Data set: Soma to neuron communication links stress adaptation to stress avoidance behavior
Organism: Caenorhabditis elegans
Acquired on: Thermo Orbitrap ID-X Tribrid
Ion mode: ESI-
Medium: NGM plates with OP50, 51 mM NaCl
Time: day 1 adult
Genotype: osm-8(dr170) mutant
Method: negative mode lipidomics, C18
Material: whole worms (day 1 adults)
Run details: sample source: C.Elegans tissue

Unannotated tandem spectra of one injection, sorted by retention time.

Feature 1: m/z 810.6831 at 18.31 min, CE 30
100.9335 999
158.9753 686
159.0659 54
97.0657 48
101.9335 43
159.9765 38

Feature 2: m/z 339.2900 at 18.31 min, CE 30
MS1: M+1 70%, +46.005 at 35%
339.2894 999
59.0140 113
156.8885 107
261.1121 106

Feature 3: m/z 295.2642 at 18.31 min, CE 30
295.2651 999
181.9190 126
237.4731 125

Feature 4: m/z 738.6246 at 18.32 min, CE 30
87.0087 999
88.0042 197
280.1077 137
359.3255 122
204.9926 114

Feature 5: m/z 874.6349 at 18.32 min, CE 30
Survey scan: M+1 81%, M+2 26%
141.0166 999
577.2296 115
100.9339 104
107.8712 92

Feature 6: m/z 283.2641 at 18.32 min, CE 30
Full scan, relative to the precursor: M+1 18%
283.2642 999
201.0255 10

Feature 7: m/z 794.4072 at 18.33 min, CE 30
141.0168 999
143.0356 135
455.4825 90
142.0209 86

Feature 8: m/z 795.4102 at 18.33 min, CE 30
141.0174 999
99.0457 427
143.0345 426
95.9466 365
156.8313 336
129.0993 304

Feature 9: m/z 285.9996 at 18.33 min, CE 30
59.0137 999
174.7923 243
109.0673 198

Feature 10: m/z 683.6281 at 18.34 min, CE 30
398.3732 999
397.3696 850
441.4154 768
453.4136 623
75.9606 411
440.4128 393
351.3633 335
352.3671 334
452.4110 327
665.6277 273
396.3854 228
241.2177 211
439.3968 187
253.2170 184
88.0405 172
423.4032 155
623.6012 151
384.3561 107
647.6313 105
380.3681 92
296.9038 90
501.6595 86

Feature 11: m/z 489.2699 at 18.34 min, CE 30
59.0139 999
489.2751 799
87.0087 626
206.9538 476
116.1528 433
184.0577 433
295.6806 391

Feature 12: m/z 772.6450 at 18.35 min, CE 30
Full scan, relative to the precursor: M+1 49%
121.0295 999
650.6104 758
309.2817 262
651.6115 122
295.2631 71
408.3896 61
279.3233 51
491.0165 44
230.1509 42
246.0588 42

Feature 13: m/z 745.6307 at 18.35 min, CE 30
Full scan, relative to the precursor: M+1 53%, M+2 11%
685.6466 999
303.2320 624
296.2594 389
219.2680 375
611.3184 358
344.7458 349

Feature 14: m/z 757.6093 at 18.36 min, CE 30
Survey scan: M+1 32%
303.2335 999
284.2686 315
682.6249 287
584.7012 283
287.2659 280
100.0734 264
158.0765 248

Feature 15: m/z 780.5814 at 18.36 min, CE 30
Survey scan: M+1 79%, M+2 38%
100.9341 999
261.7346 561
297.9654 497
96.9609 489
366.0815 470
98.9213 464
100.9491 457
215.7959 455

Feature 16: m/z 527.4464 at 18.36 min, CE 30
527.4442 999
121.0298 157
61.9883 94
241.9154 79
68.8937 72
306.8625 72

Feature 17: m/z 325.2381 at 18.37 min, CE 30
325.2369 999
51.5845 494
296.3839 487
54.0107 484
98.3487 468
50.7455 464
136.8101 454
59.0943 453

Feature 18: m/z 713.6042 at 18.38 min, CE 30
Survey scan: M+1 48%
653.6236 999
135.9445 394
311.6940 376
89.0324 324
179.1092 315
332.3059 302

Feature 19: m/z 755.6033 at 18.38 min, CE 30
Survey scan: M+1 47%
283.2641 999
284.2678 89
163.0618 40
283.2239 36
418.3803 21

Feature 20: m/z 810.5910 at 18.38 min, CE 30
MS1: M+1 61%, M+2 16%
100.9336 999
158.9751 598
670.7367 107
88.9436 96
577.7220 94
739.7521 93

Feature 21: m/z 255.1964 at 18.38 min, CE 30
255.1980 999
173.0452 124

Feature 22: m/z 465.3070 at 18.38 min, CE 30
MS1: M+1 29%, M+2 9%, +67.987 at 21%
59.0139 999
405.2868 311
61.9883 207
78.9866 82

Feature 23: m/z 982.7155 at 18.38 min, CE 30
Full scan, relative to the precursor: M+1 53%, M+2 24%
141.0165 999
840.7003 360
862.6785 350
119.0350 168
518.0170 167
454.9271 158
112.0119 151

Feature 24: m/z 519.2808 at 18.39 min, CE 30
490.1589 999
112.9855 924
94.0434 905
177.8527 871

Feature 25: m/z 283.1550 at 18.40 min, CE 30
201.0252 999

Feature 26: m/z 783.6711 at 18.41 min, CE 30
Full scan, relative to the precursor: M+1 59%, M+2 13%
298.8859 999
301.3548 992
143.6747 943
401.7783 847

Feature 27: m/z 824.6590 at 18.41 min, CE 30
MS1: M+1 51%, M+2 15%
141.0169 999
234.9831 341
160.8124 302
143.0621 302
399.9674 287

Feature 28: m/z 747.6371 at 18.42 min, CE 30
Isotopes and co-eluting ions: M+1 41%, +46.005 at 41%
108.9004 999
207.7829 995
89.0039 922
156.0542 903

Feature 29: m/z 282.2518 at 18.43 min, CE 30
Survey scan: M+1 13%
282.2520 999
201.0256 115
70.0586 65
110.3542 64
87.8084 63

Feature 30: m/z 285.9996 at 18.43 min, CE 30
59.0139 999
183.9647 180
176.1256 142

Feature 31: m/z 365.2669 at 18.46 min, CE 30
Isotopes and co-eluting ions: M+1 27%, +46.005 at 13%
283.2640 999
365.2697 218
59.0140 160
227.0342 101

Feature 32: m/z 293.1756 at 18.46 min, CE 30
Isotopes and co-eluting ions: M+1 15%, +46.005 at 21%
193.1602 999
293.1781 894
249.1856 455
76.8488 296
86.1571 296
78.3931 293

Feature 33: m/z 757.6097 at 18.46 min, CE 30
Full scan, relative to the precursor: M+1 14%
303.2333 999
277.2179 260
304.2386 187
305.2468 158
152.9958 157
185.9140 120
274.3170 99

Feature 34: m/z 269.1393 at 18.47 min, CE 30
143.0708 999

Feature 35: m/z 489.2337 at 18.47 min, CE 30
59.0139 999
61.9883 800
100.9337 655
376.7973 599
87.0088 537

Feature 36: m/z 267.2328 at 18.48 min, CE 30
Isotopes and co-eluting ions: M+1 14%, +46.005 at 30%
267.2325 999
87.0089 106
68.3192 92
62.5280 88
74.4111 81

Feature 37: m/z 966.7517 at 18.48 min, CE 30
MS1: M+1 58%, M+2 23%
267.2325 999
966.7469 841
279.2323 753
281.2493 602
269.2469 226
253.2166 205
295.2652 135
255.2363 105
319.9547 94
496.7932 92
268.2371 88
282.2510 84

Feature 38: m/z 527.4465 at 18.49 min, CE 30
527.4467 999
61.9883 165
121.0300 158
59.0138 150
460.7523 101
116.0138 96
56.0561 94
190.1496 89

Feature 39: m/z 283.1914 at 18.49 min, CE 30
201.0255 999

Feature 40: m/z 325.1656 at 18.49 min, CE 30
59.0138 999
183.9651 898
179.8952 842

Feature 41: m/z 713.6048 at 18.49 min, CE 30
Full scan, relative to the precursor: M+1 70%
653.6212 999
83.7376 242
80.1262 241
84.3800 236
192.8283 225
102.7149 224
112.3344 213
141.8035 208
82.7288 202
100.1795 198

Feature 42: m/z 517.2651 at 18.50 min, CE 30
59.0139 999
61.9882 727
298.8360 613
177.0299 557
100.9332 541

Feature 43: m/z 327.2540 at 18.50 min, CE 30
327.2561 999
59.0138 810
246.2007 351
245.1017 332
161.1339 279

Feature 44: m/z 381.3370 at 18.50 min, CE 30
381.3344 999
217.0040 778
59.0137 326
66.4274 225
101.3550 222
115.4731 169

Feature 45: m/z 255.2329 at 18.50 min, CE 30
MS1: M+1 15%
255.2326 999
173.0451 9

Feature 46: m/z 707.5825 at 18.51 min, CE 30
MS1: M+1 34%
100.9338 999
644.2313 931
466.3096 845
374.3083 798
250.9731 791
413.1323 774
347.6993 772

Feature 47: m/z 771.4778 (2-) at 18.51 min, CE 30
303.2331 999
304.2374 173
152.9959 123
439.2266 122
440.2249 20

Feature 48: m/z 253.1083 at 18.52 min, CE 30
209.1544 999
62.4033 229
53.0642 223
107.5311 217
57.1172 197
76.5046 196

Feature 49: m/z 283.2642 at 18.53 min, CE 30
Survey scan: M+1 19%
283.2642 999
201.0248 7

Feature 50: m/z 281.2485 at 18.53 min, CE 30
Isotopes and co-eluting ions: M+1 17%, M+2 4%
281.2485 999
53.3544 16
89.2452 14

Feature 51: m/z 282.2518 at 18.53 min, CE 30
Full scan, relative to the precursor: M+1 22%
282.2518 999
201.0257 139
165.7469 70
61.7648 68
123.1815 62
